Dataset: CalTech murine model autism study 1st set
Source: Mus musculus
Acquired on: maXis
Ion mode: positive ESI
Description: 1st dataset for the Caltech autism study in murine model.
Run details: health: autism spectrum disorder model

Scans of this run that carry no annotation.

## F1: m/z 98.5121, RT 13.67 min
87.004[1000] 96.009[458] 77.998[281] 86.007[148] 88.007[83] 82.997[80] 95.013[69] 90.008[69] 97.010[67] 78.998[31] 89.003[26] 86.974[23] 82.000[21] 90.947[15]

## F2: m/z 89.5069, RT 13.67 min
87.004[1000] 77.999[309] 86.007[113] 77.001[47] 82.996[34] 88.006[15]

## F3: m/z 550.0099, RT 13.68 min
526.996[1000] 538.513[156] 525.994[126] 527.489[116] 133.971[107] 115.960[102] 526.948[73] 526.491[67] 470.984[65] 520.010[55] 528.998[45] 527.987[44] 516.973[43] 484.220[42]

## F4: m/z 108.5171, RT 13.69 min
87.004[1000] 78.000[329] 86.007[207] 96.010[173] 82.998[110] 99.950[73] 95.013[66] 77.002[64] 98.015[52] 99.927[25] 98.954[23] 97.953[20] 80.885[19] 89.041[15]

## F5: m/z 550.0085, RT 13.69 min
526.994[1000] 115.960[255] 133.970[213] 527.497[178] 538.503[144] 448.500[119] 113.964[95] 527.985[93] 526.014[74] 478.534[70] 245.939[69] 339.943[69] 116.959[59] 476.792[59]

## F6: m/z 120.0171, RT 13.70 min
108.015[1000] 111.967[320] 99.012[210] 109.021[176] 113.961[142] 97.951[119] 87.008[98] 117.014[91] 90.004[80] 96.011[62] 118.025[59] 105.014[57] 114.980[57] 114.960[46]

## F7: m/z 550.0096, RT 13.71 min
526.996[1000] 527.493[337] 115.959[254] 538.507[126] 528.000[108] 435.852[60] 526.932[60] 539.040[60] 475.998[51] 420.949[49] 467.725[47] 528.256[47] 457.828[46] 319.935[44]

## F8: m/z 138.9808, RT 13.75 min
99.947[1000] 98.974[918] 90.950[476] 126.972[423] 95.971[212] 116.983[207] 109.116[202] 125.965[188] 128.028[149] 96.938[144] 98.951[144] 115.937[139] 79.021[135] 127.971[125]

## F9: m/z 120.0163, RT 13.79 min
108.016[1000] 99.010[278] 117.017[205] 112.979[202] 113.962[180] 88.001[153] 97.953[153] 114.019[104] 118.021[104] 114.963[101] 89.961[86] 90.946[86] 111.974[83] 77.997[80]

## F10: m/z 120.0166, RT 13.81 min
108.014[1000] 113.964[348] 111.969[204] 112.979[182] 78.932[127] 99.008[124] 116.950[108] 113.946[83] 109.014[77] 99.044[69] 88.969[61] 88.950[52] 114.969[50] 115.009[50]

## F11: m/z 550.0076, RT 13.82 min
526.990[1000] 527.492[323] 115.959[201] 113.964[107] 538.503[75] 210.970[52] 517.993[48] 539.008[47] 434.990[44] 432.014[40] 133.969[37] 519.975[37] 375.458[35] 450.849[35]

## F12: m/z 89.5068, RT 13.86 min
87.004[1000] 77.999[296] 86.006[79] 82.997[75] 77.000[27] 88.006[23]

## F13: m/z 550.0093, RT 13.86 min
526.994[1000] 115.960[273] 527.492[215] 133.970[113] 538.504[89] 525.993[66] 517.998[55] 470.980[53] 526.505[52] 527.997[50] 229.921[44] 545.947[43] 433.949[40] 299.922[37]

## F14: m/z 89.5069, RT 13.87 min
87.004[1000] 77.999[294] 86.007[73] 82.997[65] 77.001[20]

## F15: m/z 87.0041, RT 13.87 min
87.002[1000] 77.005[569] 83.503[569]

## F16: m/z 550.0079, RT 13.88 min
526.993[1000] 527.498[272] 115.957[184] 538.498[105] 133.968[85] 528.001[77] 247.934[73] 526.499[44] 529.000[42] 229.922[41] 526.002[40] 470.984[38] 175.986[37] 527.388[36]

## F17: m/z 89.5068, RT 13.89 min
87.004[1000] 77.999[309] 86.006[127] 82.997[69] 77.001[19]

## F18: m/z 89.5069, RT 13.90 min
87.004[1000] 77.999[259] 86.007[74] 82.997[52] 77.001[41] 88.007[16]

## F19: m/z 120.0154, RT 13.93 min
108.015[1000] 99.010[232] 113.963[185] 117.011[85] 97.954[80] 110.013[50] 112.967[47] 97.008[43] 109.015[43] 116.962[38] 111.967[26] 116.048[26] 85.945[24]

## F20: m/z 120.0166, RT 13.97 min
108.015[1000] 97.011[157] 112.978[153] 118.017[144] 99.009[132] 111.968[107] 97.915[86] 107.982[79] 96.006[69] 102.054[60] 109.913[56] 120.016[56] 113.950[53] 97.951[51]

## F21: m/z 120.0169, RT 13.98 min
108.016[1000] 113.964[400] 111.967[369] 96.011[152] 112.979[145] 97.952[140] 99.014[91] 91.018[79] 105.014[71] 118.018[64] 92.002[57] 112.955[57] 102.010[54] 108.911[44]

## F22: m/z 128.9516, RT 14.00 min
117.006[1000] 115.945[174] 87.048[166] 101.107[142] 108.011[111] 118.957[111] 117.935[107] 114.983[99] 120.965[95] 105.030[87] 119.956[75] 88.980[71]

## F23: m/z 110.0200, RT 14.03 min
87.004[1000] 77.999[480] 99.014[310] 96.009[276] 98.015[93] 86.006[80] 82.997[69] 99.949[52] 96.999[46] 105.015[29] 90.008[26] 110.019[25] 88.003[22] 95.010[20]

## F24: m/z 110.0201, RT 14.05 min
87.004[1000] 99.013[521] 77.999[430] 96.010[429] 86.006[128] 82.998[96] 98.014[69] 90.007[56] 99.947[51] 108.018[32] 95.012[28] 110.020[27] 97.008[22] 76.998[21]

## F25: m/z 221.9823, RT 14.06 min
141.957[1000] 159.966[321] 97.967[314] 180.987[225] 98.973[203] 139.966[203] 178.120[192] 182.986[159] 157.976[136] 182.947[136] 163.105[118] 184.902[111] 212.876[111] 180.116[107]

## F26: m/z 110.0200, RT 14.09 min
87.004[1000] 99.014[344] 77.999[314] 96.009[196] 98.013[125] 82.996[97] 99.948[72] 86.007[71] 90.007[49] 110.020[36] 78.999[33] 97.010[28] 88.005[26] 95.015[21]

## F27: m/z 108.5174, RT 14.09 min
87.005[1000] 77.999[498] 96.010[429] 86.006[195] 99.948[182] 77.002[169] 82.996[121] 95.012[102] 90.949[63] 98.017[30] 89.949[18]

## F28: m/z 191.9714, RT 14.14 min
191.971[1000] 132.956[985] 173.961[692] 144.960[409] 142.952[364] 174.978[298] 172.979[278] 164.033[263] 150.936[258] 168.947[258] 131.975[252] 169.995[232] 135.050[222] 133.966[217]

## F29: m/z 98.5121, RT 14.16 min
87.004[1000] 96.009[613] 77.999[479] 82.995[91] 97.005[80] 88.002[71] 95.006[69] 76.999[58] 86.006[48] 90.943[48] 90.008[43]

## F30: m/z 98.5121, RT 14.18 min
87.003[1000] 96.008[619] 77.998[282] 77.001[70] 82.996[70] 90.949[64] 95.011[64] 88.005[58] 89.008[56] 90.008[49]

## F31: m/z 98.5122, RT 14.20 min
87.005[1000] 78.000[331] 96.007[257] 88.003[181] 77.003[169] 87.106[121] 89.002[113] 75.019[104] 81.035[85] 87.969[68] 90.945[59]

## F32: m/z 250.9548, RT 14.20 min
227.937[1000] 168.922[296] 218.946[286] 209.038[194] 149.944[160] 191.018[160] 210.942[155] 191.914[146] 209.891[141] 201.865[136] 137.966[131] 177.915[131] 232.005[131] 231.966[126]

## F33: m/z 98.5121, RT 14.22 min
87.004[1000] 96.009[371] 78.000[343] 86.007[128] 88.002[72] 95.990[59] 89.940[30]

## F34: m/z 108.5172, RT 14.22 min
87.004[1000] 96.010[439] 77.999[320] 77.002[138] 90.990[126] 95.013[112] 86.006[100] 82.999[78] 90.903[74] 106.046[41]

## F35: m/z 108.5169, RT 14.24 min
87.004[1000] 77.998[854] 86.007[639] 99.951[444] 98.016[257] 96.010[215] 76.998[208] 82.000[208] 104.017[174]

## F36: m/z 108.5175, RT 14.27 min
87.005[1000] 78.001[253] 82.998[215] 97.006[142] 106.034[126] 96.008[107] 77.001[103] 86.102[103] 86.004[61]

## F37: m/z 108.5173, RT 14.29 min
87.005[1000] 77.999[634] 96.008[283] 103.013[268] 97.991[224] 88.004[156] 77.004[151] 86.007[141] 99.942[98]

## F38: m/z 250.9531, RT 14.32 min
227.939[1000] 245.947[490] 209.932[342] 186.933[267] 191.980[213] 207.013[213] 191.036[203] 209.025[203] 80.064[193] 246.958[178] 127.981[149] 145.970[149] 186.089[139] 208.934[134]

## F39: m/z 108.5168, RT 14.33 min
87.006[1000] 77.997[496] 86.006[316] 81.990[301] 99.944[226] 96.999[158]

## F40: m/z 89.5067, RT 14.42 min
87.004[1000] 82.999[188] 86.006[109] 77.998[97] 80.088[91]

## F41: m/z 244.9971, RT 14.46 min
204.978[1000] 158.972[491] 221.983[437] 156.981[365] 175.976[351] 176.993[319] 98.973[251] 203.968[251] 158.994[233] 116.975[197] 130.962[197] 193.980[197] 157.970[154] 132.960[151]

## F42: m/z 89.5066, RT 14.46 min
87.004[1000] 77.999[245] 88.005[125] 82.997[106]

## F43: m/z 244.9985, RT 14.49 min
204.978[1000] 221.980[893] 158.973[825] 156.983[594] 175.975[577] 222.989[551] 176.985[474] 203.973[432] 172.977[423] 155.973[355] 142.953[333] 193.984[325] 131.950[308] 205.022[209]

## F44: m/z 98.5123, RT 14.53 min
87.005[1000] 97.012[631] 88.009[434] 90.947[355] 78.000[342]

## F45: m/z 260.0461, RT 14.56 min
158.996[1000] 177.010[771] 98.974[706] 195.017[415] 140.002[331] 237.026[245] 158.013[235] 116.986[229] 157.975[146] 176.983[127] 200.026[121] 155.979[118] 184.989[115] 218.038[115]

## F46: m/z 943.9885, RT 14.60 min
943.986[1000] 857.877[127] 430.268[123] 514.173[119] 854.718[108] 573.829[104] 555.162[100] 544.647[96] 922.025[96] 621.349[92] 881.173[92] 587.605[88] 691.718[88] 441.777[81]

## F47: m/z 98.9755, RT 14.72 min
98.975[1000] 87.005[126] 88.004[82] 78.997[52]

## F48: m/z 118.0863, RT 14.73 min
118.085[1000] 98.977[167]

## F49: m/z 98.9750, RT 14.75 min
98.975[1000] 77.997[126] 88.002[81] 96.010[72] 86.997[64] 97.014[53]

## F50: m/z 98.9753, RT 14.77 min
98.976[1000] 97.007[64]

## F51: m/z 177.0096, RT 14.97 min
98.975[1000] 116.985[320] 156.976[256] 150.968[214] 142.953[197] 119.049[188] 90.949[178] 118.969[178] 135.005[178] 151.963[168] 126.967[159] 133.953[139] 157.979[139] 175.059[120]

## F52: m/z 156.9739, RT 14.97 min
132.958[1000] 150.969[530] 142.954[395] 98.975[289] 111.985[257] 90.948[156] 100.943[121] 116.984[59] 129.997[51] 133.031[42] 155.086[29] 128.987[28] 147.003[27] 108.966[24]

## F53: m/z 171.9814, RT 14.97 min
132.957[1000] 155.974[917] 150.971[490] 121.011[151] 131.960[151] 111.991[140] 163.976[140] 100.943[122] 156.979[111] 100.991[105] 124.956[105] 129.990[97] 127.953[94] 167.975[91]

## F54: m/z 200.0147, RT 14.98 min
98.977[1000] 157.975[403] 159.000[236] 175.986[216] 116.989[213] 174.983[157] 126.966[130] 152.970[106] 176.999[102] 156.977[93] 135.000[91] 99.980[86] 155.974[84] 195.024[81]

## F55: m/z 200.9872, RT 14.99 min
98.976[1000] 157.976[239] 116.986[205] 159.969[126] 134.997[123] 158.996[121] 175.985[102] 158.969[90] 126.967[86] 141.992[60] 177.009[60] 161.962[51] 139.998[48] 177.977[40]

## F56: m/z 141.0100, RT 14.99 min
98.975[1000] 116.983[178] 90.948[114] 78.987[99] 113.964[80] 132.957[74] 134.994[63] 139.007[54] 97.975[51] 128.937[50] 137.031[48] 111.004[47] 84.960[42] 95.967[42]

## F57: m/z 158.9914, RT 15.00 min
98.975[1000] 116.986[231] 132.959[115] 126.966[86] 133.959[86] 97.967[83] 142.954[67] 141.959[62] 112.993[59] 150.964[59] 156.974[58] 151.974[54] 125.941[40] 113.965[38]
